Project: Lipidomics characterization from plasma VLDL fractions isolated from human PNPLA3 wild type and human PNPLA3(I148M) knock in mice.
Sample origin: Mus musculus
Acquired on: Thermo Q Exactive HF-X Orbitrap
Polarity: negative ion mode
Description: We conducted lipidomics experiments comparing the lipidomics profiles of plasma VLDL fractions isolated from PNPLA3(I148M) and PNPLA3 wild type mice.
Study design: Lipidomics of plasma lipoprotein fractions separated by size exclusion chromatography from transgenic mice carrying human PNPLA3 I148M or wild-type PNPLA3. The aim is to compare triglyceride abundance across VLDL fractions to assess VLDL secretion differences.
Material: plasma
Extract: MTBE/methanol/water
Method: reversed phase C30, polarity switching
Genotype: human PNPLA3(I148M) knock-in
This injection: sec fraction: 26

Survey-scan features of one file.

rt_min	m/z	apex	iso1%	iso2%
19.02	235.9192	7.2e4	-	-
19.02	262.1237	7.1e4	-	-
19.02	285.9092	6.5e4	-	-
19.03	840.9460	1.0e5	-	-
19.03	207.9310	9.4e4	-	-
19.03	385.9392	7.4e4	-	-
19.05	249.0231	1.4e5	-	-
19.05	260.9161	1.0e5	-	-
19.05	273.1206	8.0e4	-	-
19.05	656.8868	8.0e4	-	-
19.06	357.1166	1.0e5	-	-
19.06	241.0947	8.3e4	-	-
19.07	539.5050	1.7e5	-	-
19.07	684.6068	1.0e5	-	-
19.10	310.9312	2.9e5	-	-
19.10	446.9063	1.7e5	-	-
19.10	582.9084	8.2e4	-	-
19.10	399.9600	8.1e4	-	-
19.12	514.8938	8.7e4	-	-
19.12	358.0865	8.7e4	-	-
19.12	1012.8746	8.3e4	-	-
19.12	793.6291	7.5e4	-	-
19.12	623.5992	7.5e4	-	-
19.12	238.0082	7.3e4	-	-
19.12	375.1642	7.1e4	-	-
19.12	301.5246	6.9e4	-	-
19.13	245.9890	1.1e5	-	-
19.13	315.0820	8.7e4	-	-
19.13	514.9217	6.6e4	-	-
19.15	249.0017	2.9e5	-	-
19.15	285.9092	8.2e4	-	-
19.16	300.9761	8.5e4	-	-
19.16	731.6219	6.8e4	-	-
19.18	238.9318	1.1e5	-	-
19.18	257.1255	8.3e4	-	-
19.19	262.9895	9.1e4	-	-
19.19	384.0838	7.7e4	-	-
19.19	667.6244	6.6e4	-	-
19.22	579.5730	8.7e4	-	-
19.22	582.9099	8.4e4	-	-
19.24	756.9456	1.2e5	-	-
19.24	248.8300	1.0e5	-	-
19.24	367.9071	1.0e5	-	-
19.27	639.5931	7.7e4	-	-
19.28	362.9414	1.1e5	-	-
19.28	374.9073	7.2e4	-	-
19.28	535.9352	7.2e4	-	-
19.28	455.4119	6.6e4	-	-
19.28	239.9029	6.5e4	-	-
19.30	496.4826	7.7e4	-	-
19.30	534.9313	6.6e4	-	-
19.31	372.1270	8.8e4	-	-
19.33	224.9561	1.5e5	-	-
19.33	248.7295	1.3e5	-	-
19.33	219.0985	8.1e4	-	-
19.34	425.4007	1.1e5	-	-
19.34	317.9656	8.7e4	-	-
19.34	250.1604	8.3e4	-	-
19.34	241.0947	7.9e4	-	-
19.34	457.1670	7.6e4	-	-
19.34	266.9103	7.4e4	-	-
19.34	522.9109	7.0e4	-	-
19.34	212.9108	6.8e4	-	-
19.34	228.9823	6.7e4	-	-
19.36	208.0726	1.1e5	-	-
19.36	247.7946	7.5e4	-	-
19.36	229.1086	6.9e4	-	-
19.37	584.5331	1.1e5	-	-
19.37	798.6075	1.1e5	-	-
19.37	500.9065	7.7e4	-	-
19.39	484.9552	9.6e4	-	-
19.40	411.3848	7.1e4	-	-
19.42	731.6227	8.0e4	-	-
19.42	427.1563	6.6e4	-	-
19.43	248.9494	1.9e5	-	-
19.43	640.8106	6.6e4	-	-
19.45	239.9029	8.1e4	-	-
19.45	840.9461	7.6e4	-	-
19.46	524.5136	8.3e4	-	-
19.48	414.1248	1.0e5	-	-
19.48	550.9448	7.4e4	-	-
19.48	852.9651	6.8e4	-	-
19.48	244.1067	6.6e4	-	-
19.49	624.8589	9.5e4	-	-
19.49	292.0904	9.2e4	-	-
19.49	399.1501	8.3e4	-	-
19.51	317.9654	7.8e4	-	-
19.51	262.9893	6.7e4	-	-
19.52	249.0040	3.0e5	-	-
19.52	719.5875	1.1e5	-	-
19.52	266.9104	8.7e4	-	-
19.53	248.9448	2.2e5	-	-
19.55	224.9523	1.4e5	-	-
19.55	772.9585	1.1e5	-	-
19.56	257.1258	8.2e4	-	-
19.56	535.9355	7.7e4	-	-
19.58	212.9107	1.1e5	-	-
19.58	249.1192	8.5e4	-	-
19.58	285.9675	6.9e4	-	-
19.59	736.5861	1.0e5	-	-
19.59	358.0861	9.0e4	-	-
19.61	656.8863	7.2e4	-	-
19.61	467.9482	6.9e4	-	-
19.61	342.0535	6.5e4	-	-
19.62	292.0902	1.1e5	-	-
19.62	607.6048	7.1e4	-	-
19.64	514.9212	8.6e4	-	-
19.67	756.9453	1.0e5	-	-
19.67	455.4115	8.9e4	-	-
19.67	262.1237	8.8e4	-	-
19.67	300.1314	8.1e4	-	-
19.67	793.6297	8.1e4	-	-
19.68	248.9450	2.7e5	-	-
19.68	582.9094	7.4e4	-	-
19.68	397.3687	7.3e4	-	-
19.68	300.9758	7.3e4	-	-
19.70	840.9444	8.1e4	-	-
19.70	525.4708	7.5e4	-	-
19.71	357.1530	1.4e5	-	-
19.71	328.9043	9.7e4	-	-
19.71	346.9973	8.1e4	-	-
19.71	624.8592	8.0e4	-	-
19.72	731.6235	7.4e4	-	-
19.75	253.0891	8.5e4	-	-
19.75	374.9071	8.5e4	-	-
19.75	568.5400	6.5e4	-	-
19.77	249.1201	7.6e4	-	-
19.77	1011.8719	7.1e4	-	-
19.78	224.9520	1.4e5	-	-
19.78	524.5132	9.3e4	-	-
19.78	249.2142	8.1e4	-	-
19.78	236.1056	7.8e4	-	-
19.78	597.5459	7.6e4	-	-
19.78	294.1795	7.0e4	-	-
19.78	314.1090	6.6e4	-	-
19.80	248.9405	3.0e5	-	-
19.80	537.5259	2.1e5	-	-
19.80	640.5962	9.8e4	-	-
19.80	456.8981	6.6e4	-	-
19.80	204.9698	6.6e4	-	-
19.81	567.5365	1.5e5	-	-
19.81	249.0097	1.5e5	-	-
19.83	595.5681	1.6e5	-	-
19.83	552.5449	9.0e4	-	-
19.84	278.1110	1.1e5	-	-
19.84	521.9144	7.9e4	-	-
19.86	723.6873	7.5e4	-	-
19.86	514.9216	7.3e4	-	-
19.87	510.4974	7.0e4	-	-
19.88	427.1565	7.9e4	-	-
19.88	840.9472	7.5e4	-	-
19.90	248.8286	1.1e5	-	-
19.91	249.0022	2.9e5	-	-
19.91	756.9454	9.9e4	-	-
19.93	384.9486	1.2e5	-	-
19.93	466.9446	8.4e4	-	-
19.94	421.9426	8.5e4	-	-
19.94	213.0991	7.0e4	-	-
19.96	248.9494	2.3e5	-	-
19.96	225.8971	1.2e5	-	-
19.96	286.1160	8.1e4	-	-
19.96	315.1034	7.4e4	-	-
19.96	411.3849	7.3e4	-	-
19.97	260.9161	1.0e5	-	-
19.97	285.9675	9.9e4	-	-
19.97	262.1236	8.1e4	-	-
19.97	236.1056	8.0e4	-	-
19.97	743.5948	7.8e4	-	-
19.99	607.6044	9.4e4	-	-
19.99	267.0104	8.7e4	-	-
19.99	522.9110	7.8e4	-	-
19.99	342.0533	7.4e4	-	-
20.02	241.0947	1.1e5	-	-
20.02	294.1795	9.7e4	-	-
20.02	262.9895	9.5e4	-	-
20.03	249.2139	7.6e4	-	-
20.03	597.5457	7.2e4	-	-
20.05	249.0141	1.0e5	-	-
20.05	249.1169	9.4e4	-	-
20.06	248.9400	3.0e5	-	-
20.06	244.1066	7.6e4	-	-
20.07	273.1205	1.0e5	-	-
20.07	656.8225	9.5e4	-	-
20.07	457.1673	8.1e4	-	-
20.07	384.0838	7.2e4	-	-
20.07	301.5253	6.7e4	-	-
20.09	709.6469	1.1e5	-	-
20.09	852.9642	1.0e5	-	-
20.09	568.8924	9.0e4	-	-
20.09	719.5867	8.3e4	-	-
20.09	763.6058	8.0e4	-	-
20.09	556.8723	7.1e4	-	-
20.12	507.2077	1.7e5	-	-
20.12	212.9107	1.5e5	-	-
20.12	538.5292	1.1e5	-	-
20.12	521.9147	1.1e5	-	-
20.12	524.5136	8.8e4	-	-
20.12	439.8889	8.7e4	-	-
20.12	456.8981	6.7e4	-	-
20.13	248.9494	2.3e5	-	-
20.13	264.9344	9.4e4	-	-
20.13	458.8950	8.2e4	-	-
20.13	276.1039	7.3e4	-	-
20.13	390.8708	7.2e4	-	-
20.15	249.2140	1.1e5	-	-
20.15	375.1643	9.1e4	-	-
20.15	525.4711	6.9e4	-	-
20.15	737.5818	6.7e4	-	-
20.18	248.9434	2.8e5	-	-
20.18	566.5608	8.7e4	-	-
20.18	552.9416	7.8e4	-	-
20.18	723.6871	7.5e4	-	-
20.18	427.1562	7.5e4	-	-
20.18	317.9654	7.2e4	-	-
20.18	506.8723	6.8e4	-	-
20.19	248.7294	1.5e5	-	-
20.19	344.0909	8.3e4	-	-
20.19	212.9877	7.3e4	-	-
20.21	248.8303	1.0e5	-	-
20.21	225.8970	8.5e4	-	-
20.21	244.1067	7.3e4	-	-
20.22	625.5763	8.8e4	-	-
20.22	490.8586	7.3e4	-	-
20.24	243.0604	1.2e5	-	-
20.24	439.8887	6.6e4	-	-
20.25	442.8949	7.9e4	-	-
20.25	208.0726	7.2e4	-	-
20.27	212.9109	1.2e5	-	-
20.27	367.9071	9.0e4	-	-
20.27	542.8552	8.8e4	-	-
20.27	552.5449	8.6e4	-	-
20.28	224.9539	1.6e5	-	-
20.28	668.6276	1.1e5	-	-
20.28	386.1300	9.9e4	-	-
20.28	342.0534	9.3e4	-	-
20.28	362.9415	7.9e4	-	-
20.30	793.6298	8.7e4	-	-
20.30	247.7939	8.3e4	-	-
20.30	649.6510	7.6e4	-	-
20.31	621.6195	1.0e5	-	-
20.31	231.0486	9.0e4	-	-
20.31	300.9761	8.4e4	-	-
20.31	331.1129	8.1e4	-	-
20.31	343.1740	7.4e4	-	-
20.32	556.8718	9.9e4	-	-
20.32	426.9853	8.7e4	-	-
20.32	250.1608	8.3e4	-	-
20.32	315.1035	7.8e4	-	-
20.32	514.8939	7.7e4	-	-
20.34	525.4711	8.5e4	-	-
20.34	262.1238	8.2e4	-	-
20.34	294.1795	6.7e4	-	-
20.36	264.9344	1.0e5	-	-
20.36	390.8708	7.2e4	-	-
20.37	248.9495	2.5e5	-	-
20.37	427.1564	8.6e4	-	-
20.37	262.9897	6.7e4	-	-
20.40	255.1097	7.2e4	-	-
20.41	224.9503	1.2e5	-	-
20.41	472.9125	7.7e4	-	-
20.44	348.8702	2.6e5	-	-
20.44	362.9415	1.0e5	-	-
20.44	317.9657	9.9e4	-	-
20.44	248.8305	9.9e4	-	-
20.44	219.0983	6.7e4	-	-
20.46	262.0750	1.1e5	-	-
20.46	456.8980	9.5e4	-	-
20.46	486.9525	9.0e4	-	-
20.46	375.1642	7.6e4	-	-
20.47	257.1255	9.2e4	-	-
20.47	346.9975	8.6e4	-	-
20.47	203.0206	8.0e4	-	-
20.47	584.8415	7.6e4	-	-
20.47	504.8770	7.0e4	-	-
20.47	229.1076	6.7e4	-	-
20.49	521.9146	1.2e5	-	-
20.49	314.1089	1.0e5	-	-
20.49	492.8563	9.6e4	-	-
20.49	653.6086	6.6e4	-	-
20.50	995.8808	9.7e4	-	-
20.52	248.9321	1.0e5	-	-
20.52	439.8890	1.0e5	-	-
20.52	467.9482	8.8e4	-	-
20.52	344.0908	7.7e4	-	-
20.52	522.9114	6.9e4	-	-
20.52	276.1038	6.8e4	-	-
20.54	542.4865	9.6e4	-	-
20.54	304.1267	8.3e4	-	-
20.56	249.0094	1.5e5	-	-
20.56	608.8463	1.0e5	-	-
20.56	249.0141	7.4e4	-	-
20.57	622.8616	1.1e5	-	-
20.57	253.0892	8.9e4	-	-
20.57	485.1620	6.7e4	-	-
20.62	756.9460	9.4e4	-	-
20.62	421.9423	6.6e4	-	-
20.63	313.0466	1.2e5	-	-
20.63	294.1796	1.0e5	-	-
20.63	247.0941	8.2e4	-	-
20.63	460.8918	7.7e4	-	-
20.65	286.1160	8.1e4	-	-
20.65	581.5539	7.5e4	-	-
20.65	525.4712	6.8e4	-	-
20.65	345.9826	6.7e4	-	-
20.66	348.8698	2.6e5	-	-
20.66	224.9535	1.5e5	-	-
20.66	236.9298	1.4e5	-	-
20.66	649.6510	8.3e4	-	-
20.66	317.0825	8.2e4	-	-
20.68	580.5768	9.3e4	-	-
20.68	315.1035	9.0e4	-	-
20.68	266.9103	7.6e4	-	-
20.69	248.9448	2.1e5	-	-
20.69	212.9109	1.7e5	-	-
20.69	737.5820	8.8e4	-	-
20.69	365.1351	8.7e4	-	-
20.71	248.8275	1.0e5	-	-
20.72	494.8529	1.1e5	-	-
20.72	568.8924	1.0e5	-	-
20.72	585.5373	8.0e4	-	-
20.74	249.0020	2.7e5	-	-
20.75	243.0604	1.1e5	-	-
20.75	574.8848	7.7e4	-	-
20.77	838.9483	1.0e5	-	-
20.77	427.1563	8.3e4	-	-
20.77	457.1675	7.6e4	-	-
20.77	229.9160	7.5e4	-	-
20.77	315.1427	6.9e4	-	-
20.80	249.0085	2.7e5	-	-
20.80	508.8938	1.0e5	-	-
20.80	793.6292	9.9e4	-	-
20.80	566.5604	9.9e4	-	-
20.80	539.5052	8.6e4	-	-
20.80	285.9675	8.2e4	-	-
20.80	506.8728	8.1e4	-	-
20.80	504.8776	7.4e4	-	-
20.81	249.2141	1.1e5	-	-
20.81	273.1207	1.1e5	-	-
20.82	578.8700	1.0e5	-	-
20.82	586.8383	8.8e4	-	-
20.84	248.9493	2.0e5	-	-
20.84	480.9598	9.5e4	-	-
20.84	548.8829	8.3e4	-	-
20.84	854.9615	8.0e4	-	-
20.84	538.9263	7.6e4	-	-
20.84	542.4863	7.0e4	-	-
20.84	221.1542	6.8e4	-	-
20.85	470.9132	9.0e4	-	-
20.85	468.4506	8.7e4	-	-
20.85	385.1344	8.6e4	-	-
20.87	341.1085	7.9e4	-	-
20.88	421.9427	7.7e4	-	-
20.90	224.9562	8.5e4	-	-
20.90	400.1089	7.9e4	-	-
20.91	428.1017	1.2e5	-	-
20.91	743.5956	9.6e4	-	-
20.91	494.9716	6.8e4	-	-
20.93	248.8297	9.0e4	-	-
20.93	625.5776	6.7e4	-	-
20.94	557.8343	1.1e5	-	-
20.94	807.7788	8.1e4	-	-
20.94	246.1211	7.4e4	-	-
20.94	274.9766	7.4e4	-	-
20.94	212.9108	7.2e4	-	-
20.96	346.8722	2.5e5	-	-
20.96	348.8698	2.3e5	-	-
20.96	262.0752	1.8e5	-	-
20.96	498.7851	1.5e5	-	-
20.96	273.1205	1.1e5	-	-
20.96	536.9297	8.4e4	-	-
20.96	225.8970	7.7e4	-	-
20.96	219.0983	6.7e4	-	-
20.97	679.6624	6.8e4	-	-
20.97	622.8619	6.7e4	-	-
20.97	203.0206	6.7e4	-	-
20.99	372.1268	9.1e4	-	-
20.99	620.8645	8.4e4	-	-
20.99	457.1669	8.2e4	-	-
20.99	594.5916	8.1e4	-	-
20.99	715.6131	7.2e4	-	-
21.00	229.9159	9.3e4	-	-
21.01	606.8489	9.5e4	-	-
21.01	255.1098	9.1e4	-	-
21.01	507.8768	6.9e4	-	-
21.03	367.9072	9.1e4	-	-
21.04	798.6074	8.4e4	-	-
21.06	594.9638	1.1e5	-	-
21.06	208.0725	7.5e4	-	-
21.07	399.1502	8.1e4	-	-
21.09	514.8938	1.0e5	-	-
21.09	267.0107	7.9e4	-	-
21.09	618.8681	7.0e4	-	-
21.13	854.9615	9.1e4	-	-
21.13	229.9373	6.9e4	-	-
21.15	248.9495	2.3e5	-	-
21.15	385.1344	9.4e4	-	-
21.15	506.8733	7.9e4	-	-
21.16	472.9362	1.5e5	-	-
21.16	458.8947	1.4e5	-	-
21.16	508.8940	1.1e5	-	-
